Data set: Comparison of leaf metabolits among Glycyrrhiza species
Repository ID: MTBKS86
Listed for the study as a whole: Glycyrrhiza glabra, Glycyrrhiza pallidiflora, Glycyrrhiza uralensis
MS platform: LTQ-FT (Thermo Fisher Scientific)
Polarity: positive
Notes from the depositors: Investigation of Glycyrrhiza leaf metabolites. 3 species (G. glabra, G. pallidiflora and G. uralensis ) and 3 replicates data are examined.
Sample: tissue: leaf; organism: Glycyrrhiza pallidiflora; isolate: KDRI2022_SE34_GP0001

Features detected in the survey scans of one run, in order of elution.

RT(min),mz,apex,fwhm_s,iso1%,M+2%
27.21,584.622,2.0e4,9,-,-
27.23,283.077,4.1e4,12,-,-
27.26,529.134,5.0e4,14,-,-
27.26,1148.277,4.8e4,14,112,-
27.26,564.653,2.8e4,15,-,-
27.26,427.102,2.8e4,15,-,-
27.26,445.112,2.7e4,9,-,-
27.28,547.145,1.0e5,14,28,-
27.28,282.583,7.3e4,12,27,-
27.28,282.568,6.5e4,15,34,-
27.32,866.204,8.9e4,15,73,-
27.32,1129.221,8.1e4,15,-,-
27.32,565.197,2.5e4,11,-,-
27.32,866.154,2.3e4,14,79,-
27.35,343.081,4.0e4,12,-,-
27.35,1152.257,2.0e4,14,-,-
27.37,587.114,9.2e4,22,22,-
27.37,379.039,3.0e4,11,-,-
27.37,1151.200,3.0e4,18,80,30
27.37,1173.430,2.8e4,22,-,-
27.37,293.563,2.6e4,22,-,-
27.37,349.092,2.4e4,4,-,-
27.37,584.608,1.9e4,18,43,-
27.39,587.129,8.9e4,22,-,-
27.39,533.127,3.4e4,10,-,-
27.39,293.569,3.1e4,22,-,-
27.42,271.188,3.0e4,31,-,-
27.42,415.157,2.6e4,7,-,-
27.44,463.124,8.3e4,10,24,-
27.44,393.175,2.8e4,7,-,-
27.46,485.106,3.1e4,10,-,-
27.49,410.202,7.3e4,11,13,-
27.49,380.032,6.6e4,10,-,-
27.49,309.998,4.0e4,11,-,-
27.49,503.116,3.2e4,8,-,-
27.49,497.199,2.0e4,6,-,-
27.53,393.176,5.4e4,8,-,-
27.53,415.158,5.2e4,10,20,-
27.53,309.999,4.7e4,11,-,-
27.53,355.101,3.3e4,7,-,-
